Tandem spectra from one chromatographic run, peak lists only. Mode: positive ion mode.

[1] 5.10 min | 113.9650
    (81.996,3)
    (89.962,2)
    (90.003,2)
    (90.949,16)
    (91.002,22)
    (92.001,11)
    (99.007,2)
    (100.007,7)
    (100.945,5)
    (101.007,6)
    (103.013,3)
    (108.960,6)
    (111.989,2)
    (113.965,100)

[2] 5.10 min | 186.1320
    (75.028,18)
    (89.044,10)
    (113.964,10)
    (127.096,40)
    (143.963,10)
    (145.106,39)
    (161.968,9)
    (163.116,100)
    (163.943,8)
    (164.120,14)
    (164.984,21)
    (181.126,43)
    (182.128,11)
    (186.134,15)

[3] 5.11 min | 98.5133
    (78.000,13)
    (86.008,6)
    (87.006,91)
    (88.006,7)
    (96.011,100)
    (97.010,8)

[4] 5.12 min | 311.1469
    (123.043,64)
    (123.082,31)
    (134.973,26)
    (153.098,32)
    (191.000,27)
    (213.016,38)
    (238.158,27)
    (248.907,36)
    (251.127,33)
    (289.052,28)
    (299.766,26)
    (309.046,26)
    (309.168,54)
    (311.145,100)

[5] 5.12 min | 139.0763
    (81.935,24)
    (90.949,68)
    (95.974,52)
    (98.989,20)
    (99.947,57)
    (100.950,37)
    (109.944,33)
    (111.971,38)
    (113.964,24)
    (129.018,20)
    (129.981,21)
    (131.975,39)
    (136.040,22)
    (139.076,100)

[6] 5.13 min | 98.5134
    (78.000,12)
    (82.998,5)
    (87.005,100)
    (88.006,4)
    (96.011,91)
    (97.009,6)

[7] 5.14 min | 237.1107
    (123.084,42)
    (134.973,33)
    (137.060,25)
    (164.984,42)
    (166.994,31)
    (172.948,34)
    (176.122,22)
    (177.007,21)
    (190.956,30)
    (191.000,40)
    (195.082,27)
    (201.126,29)
    (214.010,21)
    (237.109,100)

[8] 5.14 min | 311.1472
    (101.062,26)
    (121.102,23)
    (123.043,40)
    (151.076,19)
    (159.973,20)
    (163.072,28)
    (188.936,19)
    (192.909,22)
    (237.111,41)
    (242.019,21)
    (254.969,20)
    (266.002,18)
    (275.178,29)
    (311.147,100)

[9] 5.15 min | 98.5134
    (78.001,13)
    (82.998,4)
    (86.006,4)
    (87.005,100)
    (96.011,89)
    (97.012,6)

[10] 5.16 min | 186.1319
    (75.027,11)
    (97.067,7)
    (113.965,14)
    (114.965,7)
    (116.976,9)
    (127.094,11)
    (131.977,7)
    (133.975,8)
    (145.106,30)
    (161.967,9)
    (163.116,100)
    (164.988,12)
    (181.127,31)
    (186.131,12)

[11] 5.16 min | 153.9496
    (93.072,19)
    (107.009,20)
    (109.106,28)
    (109.960,100)
    (112.925,16)
    (113.964,86)
    (129.010,14)
    (131.920,14)
    (131.973,63)
    (137.098,20)
    (146.964,14)
    (149.932,22)
    (152.060,17)
    (153.948,34)

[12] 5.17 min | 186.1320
    (75.027,14)
    (113.964,10)
    (127.094,17)
    (145.105,30)
    (161.972,7)
    (162.992,7)
    (163.116,100)
    (163.942,6)
    (164.118,17)
    (164.986,15)
    (172.990,6)
    (181.127,51)
    (181.951,9)
    (186.132,31)

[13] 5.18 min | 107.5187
    (77.002,12)
    (78.003,11)
    (80.015,11)
    (84.018,18)
    (86.008,60)
    (87.006,97)
    (88.934,17)
    (90.903,12)
    (93.021,100)
    (95.013,38)
    (95.029,12)
    (96.010,46)
    (99.012,12)
    (105.012,17)

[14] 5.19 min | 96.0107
    (75.012,12)
    (78.001,20)
    (82.930,9)
    (84.015,9)
    (87.006,55)
    (93.000,100)
    (93.021,29)
    (94.011,9)
    (96.011,47)

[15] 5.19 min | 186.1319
    (75.027,14)
    (97.972,7)
    (109.068,7)
    (113.965,13)
    (116.967,8)
    (127.094,27)
    (143.960,7)
    (145.105,30)
    (163.117,100)
    (163.965,7)
    (164.120,8)
    (164.985,24)
    (181.126,35)
    (186.133,20)

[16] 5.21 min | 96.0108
    (78.000,39)
    (82.980,6)
    (83.995,9)
    (86.005,34)
    (87.005,100)
    (89.003,9)
    (92.001,21)
    (93.001,87)
    (93.021,20)
    (94.014,11)
    (96.011,33)

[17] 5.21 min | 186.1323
    (75.028,24)
    (107.054,5)
    (127.093,22)
    (128.951,6)
    (141.960,6)
    (145.106,27)
    (145.932,7)
    (146.111,7)
    (161.974,7)
    (163.116,100)
    (163.941,5)
    (164.985,17)
    (181.129,40)
    (186.132,11)

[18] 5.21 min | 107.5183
    (84.016,44)
    (86.008,100)
    (87.005,98)
    (88.934,21)
    (88.957,13)
    (89.966,12)
    (93.021,87)
    (94.992,13)
    (95.013,47)
    (96.012,46)
    (98.020,11)
    (102.028,14)
    (104.037,29)
    (105.016,16)

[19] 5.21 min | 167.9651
    (81.073,10)
    (84.961,100)
    (102.972,14)
    (105.963,18)
    (109.067,36)
    (125.991,17)
    (144.065,8)
    (146.031,8)
    (146.975,8)
    (149.019,9)
    (154.066,9)
    (154.968,9)
    (156.978,9)
    (167.964,13)

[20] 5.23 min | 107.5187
    (75.011,9)
    (77.004,34)
    (83.001,14)
    (84.016,39)
    (86.008,100)
    (86.029,12)
    (87.004,71)
    (93.021,91)
    (95.012,48)
    (96.002,12)
    (96.024,11)
    (97.956,16)
    (98.945,12)
    (104.018,9)

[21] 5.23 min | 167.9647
    (84.960,100)
    (95.051,10)
    (105.964,10)
    (109.064,14)
    (114.017,14)
    (123.084,18)
    (125.988,29)
    (127.072,10)
    (131.005,15)
    (131.971,9)
    (137.127,9)
    (141.959,12)
    (143.997,15)
    (146.974,9)

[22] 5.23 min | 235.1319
    (116.966,15)
    (132.973,8)
    (146.978,11)
    (150.995,14)
    (164.986,53)
    (172.950,16)
    (177.014,8)
    (179.109,14)
    (192.980,63)
    (195.014,9)
    (203.045,10)
    (207.056,8)
    (212.005,8)
    (235.132,100)

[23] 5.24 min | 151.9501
    (97.025,4)
    (107.961,100)
    (108.961,9)
    (113.967,12)
    (125.943,5)
    (125.970,6)
    (131.978,4)
    (135.103,5)
    (146.057,5)
    (149.064,5)
    (151.950,14)

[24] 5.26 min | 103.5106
    (79.017,28)
    (81.017,24)
    (84.014,24)
    (87.007,55)
    (88.024,79)
    (89.021,27)
    (90.020,26)
    (91.004,100)
    (92.998,21)
    (95.013,24)
    (97.029,100)
    (97.967,20)
    (100.008,24)
    (102.004,24)

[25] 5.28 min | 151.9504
    (107.932,6)
    (107.962,100)
    (108.961,13)
    (109.029,6)
    (109.956,16)
    (111.968,12)
    (119.031,6)
    (125.975,8)
    (130.034,6)
    (134.960,7)
    (138.047,6)
    (141.037,7)
    (142.967,8)
    (151.948,11)

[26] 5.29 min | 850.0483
    (247.936,18)
    (270.973,12)
    (359.941,14)
    (379.145,13)
    (427.219,12)
    (451.955,11)
    (452.762,12)
    (526.532,12)
    (592.890,13)
    (710.542,14)
    (807.998,100)
    (809.017,14)
    (810.008,11)
    (850.059,15)

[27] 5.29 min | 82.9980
    (78.003,90)
    (79.000,100)
    (79.018,83)
    (82.999,85)

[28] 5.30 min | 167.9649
    (81.072,12)
    (84.960,100)
    (98.977,14)
    (109.063,15)
    (109.104,16)
    (110.075,10)
    (125.987,40)
    (131.975,10)
    (139.114,19)
    (143.997,38)
    (149.020,12)
    (149.952,10)
    (150.931,10)
    (167.966,20)

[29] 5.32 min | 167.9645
    (81.073,34)
    (84.962,100)
    (109.064,20)
    (109.102,21)
    (112.028,15)
    (125.988,38)
    (127.076,31)
    (131.003,25)
    (139.113,15)
    (143.998,30)
    (146.975,21)
    (149.953,20)
    (162.013,21)
    (167.963,29)

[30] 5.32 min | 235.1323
    (123.083,7)
    (137.105,6)
    (146.974,7)
    (148.993,18)
    (162.994,7)
    (163.978,5)
    (164.986,38)
    (169.071,6)
    (172.949,10)
    (174.006,6)
    (192.981,22)
    (195.017,11)
    (199.878,6)
    (235.131,100)

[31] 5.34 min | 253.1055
    (123.042,61)
    (137.059,100)
    (137.101,43)
    (177.128,27)
    (179.108,58)
    (181.081,31)
    (196.973,26)
    (199.073,28)
    (207.016,35)
    (212.964,32)
    (213.023,27)
    (224.012,24)
    (246.137,26)
    (253.108,82)

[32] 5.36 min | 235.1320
    (116.967,8)
    (131.000,12)
    (146.972,15)
    (148.993,16)
    (150.989,12)
    (164.983,53)
    (172.947,18)
    (186.968,10)
    (189.882,13)
    (192.980,78)
    (200.107,13)
    (211.941,12)
    (211.986,9)
    (235.131,100)

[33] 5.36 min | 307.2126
    (121.016,32)
    (137.010,23)
    (153.006,47)
    (166.946,28)
    (171.016,40)
    (180.949,24)
    (201.074,26)
    (223.119,33)
    (233.147,24)
    (239.116,60)
    (272.160,22)
    (283.045,20)
    (296.906,26)
    (307.212,100)

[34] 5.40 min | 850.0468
    (175.987,20)
    (248.913,12)
    (297.128,13)
    (329.687,12)
    (460.970,16)
    (465.439,12)
    (676.003,18)
    (713.401,11)
    (730.604,12)
    (767.252,13)
    (788.897,16)
    (807.998,100)
    (809.004,24)
    (850.052,30)

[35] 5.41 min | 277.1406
    (131.003,17)
    (149.023,13)
    (163.076,11)
    (166.946,23)
    (168.989,14)
    (206.073,11)
    (212.996,11)
    (231.034,12)
    (236.815,12)
    (240.151,11)
    (253.089,19)
    (255.009,16)
    (261.113,12)
    (277.142,100)

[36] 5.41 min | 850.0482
    (83.050,15)
    (138.070,11)
    (165.951,11)
    (185.949,14)
    (283.846,12)
    (338.311,11)
    (462.028,11)
    (527.733,11)
    (535.230,16)
    (645.296,11)
    (741.966,11)
    (808.000,100)
    (808.984,15)
    (850.052,20)

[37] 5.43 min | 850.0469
    (324.824,11)
    (332.967,10)
    (381.377,9)
    (501.399,11)
    (576.666,11)
    (583.204,10)
    (626.848,11)
    (662.023,11)
    (675.976,14)
    (772.409,9)
    (807.914,11)
    (808.004,100)
    (809.010,32)
    (822.894,12)

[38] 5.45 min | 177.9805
    (84.962,11)
    (112.033,13)
    (116.970,11)
    (121.037,12)
    (131.003,100)
    (142.985,12)
    (149.012,59)
    (155.985,11)
    (158.979,20)
    (159.117,17)
    (160.965,16)
    (164.992,12)
    (167.026,57)
    (167.983,10)

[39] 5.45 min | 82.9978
    (77.999,100)
    (80.022,94)

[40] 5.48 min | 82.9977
    (81.014,100)

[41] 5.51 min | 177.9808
    (98.978,11)
    (118.922,13)
    (131.003,93)
    (135.927,12)
    (135.944,13)
    (136.092,17)
    (136.111,12)
    (149.012,100)
    (159.978,15)
    (163.076,12)
    (164.982,12)
    (167.024,43)
    (176.030,13)
    (176.090,13)

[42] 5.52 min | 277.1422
    (144.993,9)
    (146.974,18)
    (149.022,13)
    (183.072,9)
    (187.000,8)
    (195.982,8)
    (205.020,10)
    (232.034,11)
    (235.000,13)
    (254.949,11)
    (255.008,8)
    (259.027,8)
    (267.127,9)
    (277.144,100)

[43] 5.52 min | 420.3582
    (105.964,4)
    (131.005,6)
    (131.088,4)
    (208.906,4)
    (244.947,5)
    (245.014,5)
    (273.078,4)
    (301.010,5)
    (327.867,4)
    (329.055,7)
    (358.907,5)
    (371.130,4)
    (375.212,4)
    (420.361,100)

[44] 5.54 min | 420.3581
    (147.126,5)
    (172.974,6)
    (224.932,7)
    (228.943,5)
    (237.078,4)
    (268.094,5)
    (320.059,5)
    (358.214,9)
    (367.752,5)
    (377.027,5)
    (379.138,6)
    (397.155,5)
    (405.068,4)
    (420.358,100)

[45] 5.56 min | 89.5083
    (78.000,10)
    (87.006,100)

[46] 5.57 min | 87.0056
    (77.003,15)
    (78.001,13)
    (81.918,13)
    (84.011,13)
    (87.005,100)

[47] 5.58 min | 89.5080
    (78.000,13)
    (87.005,100)

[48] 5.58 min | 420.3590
    (123.117,9)
    (141.094,5)
    (149.011,9)
    (190.928,7)
    (193.178,5)
    (205.118,5)
    (243.028,7)
    (257.106,7)
    (349.996,6)
    (367.086,6)
    (370.946,6)
    (398.151,9)
    (417.986,7)
    (420.359,100)

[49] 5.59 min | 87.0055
    (77.001,14)
    (77.999,53)
    (83.997,14)
    (87.005,100)

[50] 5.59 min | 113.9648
    (81.995,3)
    (83.063,2)
    (86.954,1)
    (90.949,36)
    (91.003,25)
    (92.000,8)
    (93.004,2)
    (97.971,2)
    (100.008,4)
    (100.943,7)
    (101.005,3)
    (103.010,2)
    (108.959,4)
    (113.965,100)

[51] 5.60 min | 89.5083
    (78.000,12)
    (87.005,100)

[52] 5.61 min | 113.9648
    (81.997,3)
    (82.995,2)
    (90.948,35)
    (91.002,14)
    (92.000,9)
    (97.970,3)
    (100.008,5)
    (100.943,4)
    (101.006,2)
    (104.011,2)
    (108.010,1)
    (108.959,7)
    (109.012,1)
    (113.965,100)

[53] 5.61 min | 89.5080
    (78.000,20)
    (82.998,6)
    (87.005,100)

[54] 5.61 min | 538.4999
    (87.043,40)
    (89.060,28)
    (102.067,37)
    (115.961,42)
    (124.083,26)
    (133.085,100)
    (146.094,35)
    (177.110,25)
    (190.927,27)
    (227.057,25)
    (249.045,27)
    (260.954,26)
    (329.055,26)
    (507.499,56)

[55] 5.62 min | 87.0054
    (75.010,9)
    (76.998,8)
    (78.000,19)
    (82.980,8)
    (84.016,34)
    (87.005,100)

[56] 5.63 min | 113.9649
    (81.997,3)
    (90.949,33)
    (91.002,14)
    (92.002,5)
    (96.014,2)
    (97.970,3)
    (99.008,2)
    (100.009,9)
    (100.943,10)
    (101.005,3)
    (103.012,4)
    (108.960,4)
    (111.969,2)
    (113.965,100)

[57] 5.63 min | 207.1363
    (84.962,9)
    (105.073,6)
    (116.964,6)
    (125.987,16)
    (131.001,6)
    (131.976,7)
    (154.967,5)
    (164.986,25)
    (165.059,7)
    (189.006,11)
    (189.092,5)
    (191.007,7)
    (200.965,9)
    (207.137,100)

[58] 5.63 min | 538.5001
    (87.047,37)
    (89.062,100)
    (115.963,34)
    (133.087,26)
    (133.969,26)
    (177.118,35)
    (265.162,30)
    (311.050,36)
    (328.194,25)
    (379.133,26)
    (397.150,25)
    (499.985,25)
    (507.493,51)
    (515.006,27)

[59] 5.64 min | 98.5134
    (78.000,18)
    (87.006,100)
    (88.006,5)
    (96.010,93)
    (97.011,5)

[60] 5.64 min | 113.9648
    (81.998,3)
    (82.994,2)
    (90.949,30)
    (91.003,22)
    (92.000,13)
    (97.970,2)
    (99.008,2)
    (100.008,6)
    (100.944,9)
    (101.005,2)
    (104.010,2)
    (108.960,3)
    (110.011,2)
    (113.965,100)

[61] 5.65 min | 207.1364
    (123.079,7)
    (125.987,9)
    (131.929,5)
    (139.988,5)
    (146.977,6)
    (164.003,14)
    (164.984,15)
    (165.999,5)
    (166.947,8)
    (174.039,6)
    (178.057,6)
    (178.124,6)
    (181.020,7)
    (207.137,100)

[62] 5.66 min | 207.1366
    (84.959,15)
    (116.965,7)
    (125.987,10)
    (134.973,5)
    (137.057,4)
    (144.000,10)
    (146.978,6)
    (164.001,11)
    (164.985,9)
    (167.980,5)
    (184.987,5)
    (186.870,5)
    (197.014,5)
    (207.136,100)

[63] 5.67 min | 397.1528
    (115.962,56)
    (123.078,43)
    (137.057,45)
    (192.996,30)
    (277.989,24)
    (303.035,25)
    (325.990,31)
    (336.982,23)
    (346.994,34)
    (355.995,24)
    (366.995,100)
    (377.007,49)
    (380.319,27)
    (395.214,26)

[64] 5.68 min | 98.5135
    (78.001,11)
    (87.005,100)
    (88.007,4)
    (96.011,76)
    (97.012,8)

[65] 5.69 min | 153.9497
    (95.086,19)
    (97.026,16)
    (107.085,15)
    (109.959,100)
    (113.963,37)
    (115.949,15)
    (131.921,22)
    (131.974,36)
    (139.070,18)
    (141.039,20)
    (148.986,16)
    (149.988,16)
    (152.060,23)
    (153.950,50)

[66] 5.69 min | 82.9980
    (78.000,100)
    (80.934,41)
    (81.013,35)

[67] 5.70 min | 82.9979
    (76.516,57)
    (78.001,100)
    (79.018,69)
    (79.521,35)
    (80.270,15)

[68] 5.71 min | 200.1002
    (115.982,51)
    (116.974,100)
    (128.953,39)
    (130.972,36)
    (132.971,41)
    (146.962,36)
    (148.981,64)
    (158.971,50)
    (160.965,43)
    (160.989,40)
    (174.024,36)
    (176.970,38)
    (177.984,42)
    (178.979,100)

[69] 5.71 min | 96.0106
    (77.999,10)
    (79.054,9)
    (86.007,62)
    (87.006,100)
    (88.004,8)
    (89.941,10)
    (90.040,11)
    (93.000,73)
    (93.022,37)
    (96.011,53)

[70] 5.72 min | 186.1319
    (75.027,12)
    (79.023,6)
    (99.063,7)
    (113.965,8)
    (117.980,6)
    (127.094,25)
    (143.919,6)
    (145.104,30)
    (163.117,100)
    (164.119,7)
    (164.984,10)
    (167.147,7)
    (181.128,31)
    (186.132,20)

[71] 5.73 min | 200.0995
    (114.980,32)
    (115.979,67)
    (132.969,83)
    (134.986,32)
    (158.963,100)
    (160.966,54)
    (166.945,31)
    (172.994,34)
    (176.963,36)
    (176.987,29)
    (177.003,30)
    (177.980,33)
    (178.976,90)
    (200.098,28)

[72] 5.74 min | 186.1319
    (75.025,10)
    (113.963,7)
    (123.118,7)
    (127.094,22)
    (143.962,8)
    (145.105,37)
    (161.972,13)
    (163.116,100)
    (164.117,10)
    (164.986,27)
    (167.147,8)
    (181.127,34)
    (181.953,7)
    (186.130,26)

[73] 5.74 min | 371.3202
    (101.060,21)
    (111.044,20)
    (129.057,50)
    (147.067,43)
    (149.013,13)
    (164.980,27)
    (190.871,13)
    (259.191,15)
    (268.265,100)
    (269.054,15)
    (269.269,25)
    (308.899,15)
    (329.031,13)
    (369.182,16)

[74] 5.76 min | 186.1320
    (75.028,16)
    (116.960,6)
    (123.121,12)
    (127.095,21)
    (132.959,6)
    (143.960,11)
    (145.107,22)
    (146.971,9)
    (159.970,7)
    (163.116,100)
    (164.985,19)
    (167.145,8)
    (181.126,39)
    (186.130,7)

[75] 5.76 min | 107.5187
    (75.011,24)
    (76.012,9)
    (77.999,18)
    (81.999,10)
    (82.982,20)
    (84.017,54)
    (86.009,93)
    (87.006,100)
    (93.022,78)
    (95.012,33)
    (96.011,30)
    (98.953,9)
    (99.013,9)
    (104.017,12)

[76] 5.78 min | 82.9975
    (78.999,100)
    (80.039,72)
    (83.000,93)

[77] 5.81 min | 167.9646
    (84.961,100)
    (102.970,18)
    (113.967,12)
    (123.082,11)
    (123.973,11)
    (125.986,49)
    (131.006,12)
    (138.989,11)
    (144.001,13)
    (149.011,15)
    (150.932,9)
    (151.094,10)
    (162.010,17)
    (164.950,9)

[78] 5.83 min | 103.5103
    (79.019,35)
    (83.947,10)
    (88.024,100)
    (91.003,21)
    (92.000,22)
    (92.949,7)
    (93.002,11)
    (93.019,34)
    (95.051,7)
    (97.029,34)
    (97.970,13)
    (100.034,11)
    (101.005,17)

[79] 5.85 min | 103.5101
    (79.019,19)
    (87.006,19)
    (88.026,100)
    (90.020,54)
    (91.002,49)
    (92.001,19)
    (97.033,23)
    (98.027,17)
    (99.003,15)
    (99.026,23)
    (100.006,21)
    (100.945,15)
    (102.003,5)

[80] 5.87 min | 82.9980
    (78.002,100)
    (79.943,38)
    (80.020,58)
    (82.996,54)

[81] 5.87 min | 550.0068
    (115.961,66)
    (124.081,16)
    (133.086,21)
    (133.972,32)
    (229.929,12)
    (411.943,14)
    (515.492,14)
    (525.999,11)
    (526.500,14)
    (526.989,100)
    (527.494,84)
    (527.991,17)
    (537.002,13)
    (538.502,12)

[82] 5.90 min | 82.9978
    (77.018,58)
    (78.001,100)
    (79.001,57)
    (81.015,40)
    (82.997,57)

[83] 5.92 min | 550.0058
    (80.057,18)
    (89.061,25)
    (95.010,14)
    (113.966,10)
    (115.961,63)
    (133.971,41)
    (151.980,11)
    (166.090,9)
    (177.112,16)
    (470.983,11)
    (496.468,10)
    (526.497,12)
    (526.991,100)
    (527.493,41)

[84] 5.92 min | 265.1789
    (121.966,17)
    (123.080,15)
    (147.118,17)
    (164.998,15)
    (172.993,15)
    (219.856,53)
    (221.031,15)
    (221.856,41)
    (224.008,16)
    (229.850,23)
    (231.851,15)
    (241.846,21)
    (242.871,100)
    (244.873,29)

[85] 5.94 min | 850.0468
    (245.937,12)
    (248.917,10)
    (400.204,10)
    (422.350,9)
    (444.345,11)
    (480.104,10)
    (602.219,10)
    (622.035,12)
    (733.205,10)
    (756.849,10)
    (808.000,100)
    (809.000,15)
    (810.023,11)
    (850.043,17)

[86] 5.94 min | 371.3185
    (101.060,39)
    (121.105,28)
    (123.080,31)
    (129.055,100)
    (147.066,68)
    (163.028,26)
    (218.899,27)
    (225.010,30)
    (238.013,30)
    (308.905,29)
    (317.892,27)
    (326.897,38)
    (331.102,32)
    (365.386,26)

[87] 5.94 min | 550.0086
    (115.960,94)
    (124.079,18)
    (133.088,12)
    (133.972,38)
    (166.984,12)
    (177.116,15)
    (470.988,15)
    (471.985,12)
    (510.999,11)
    (515.491,14)
    (525.988,26)
    (526.990,100)
    (527.488,34)
    (530.987,16)

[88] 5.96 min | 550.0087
    (115.961,50)
    (133.083,11)
    (133.971,39)
    (146.976,9)
    (151.982,11)
    (155.100,8)
    (156.988,11)
    (166.941,8)
    (257.095,11)
    (336.031,8)
    (526.993,100)
    (527.496,32)
    (527.994,14)
    (538.992,9)

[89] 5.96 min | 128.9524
    (83.051,26)
    (83.088,47)
    (90.948,39)
    (91.949,38)
    (96.006,35)
    (106.967,29)
    (108.016,40)
    (111.969,37)
    (112.075,34)
    (115.016,35)
    (120.028,40)
    (121.967,64)
    (126.043,30)
    (128.953,100)

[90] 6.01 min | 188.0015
    (102.948,7)
    (113.966,22)
    (116.964,15)
    (139.981,7)
    (141.969,8)
    (145.955,8)
    (155.976,8)
    (163.942,10)
    (163.963,11)
    (164.119,8)
    (164.986,100)
    (169.991,7)
    (181.950,14)
    (188.000,27)

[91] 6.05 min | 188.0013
    (95.036,18)
    (113.965,40)
    (116.957,15)
    (125.055,13)
    (131.003,16)
    (145.917,20)
    (146.002,18)
    (146.977,40)
    (159.970,13)
    (163.943,43)
    (164.984,100)
    (166.069,18)
    (178.963,28)
    (188.001,50)

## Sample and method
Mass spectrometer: maXis 4G
Study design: Plasma from portal vein and peripheral blood of germ-free and specific-pathogen-free mice was profiled to see how the gut microbiota shapes circulating metabolites such as bile acids. Each sample was run undiluted and at 10x dilution.
Sample: run type: blank
Project: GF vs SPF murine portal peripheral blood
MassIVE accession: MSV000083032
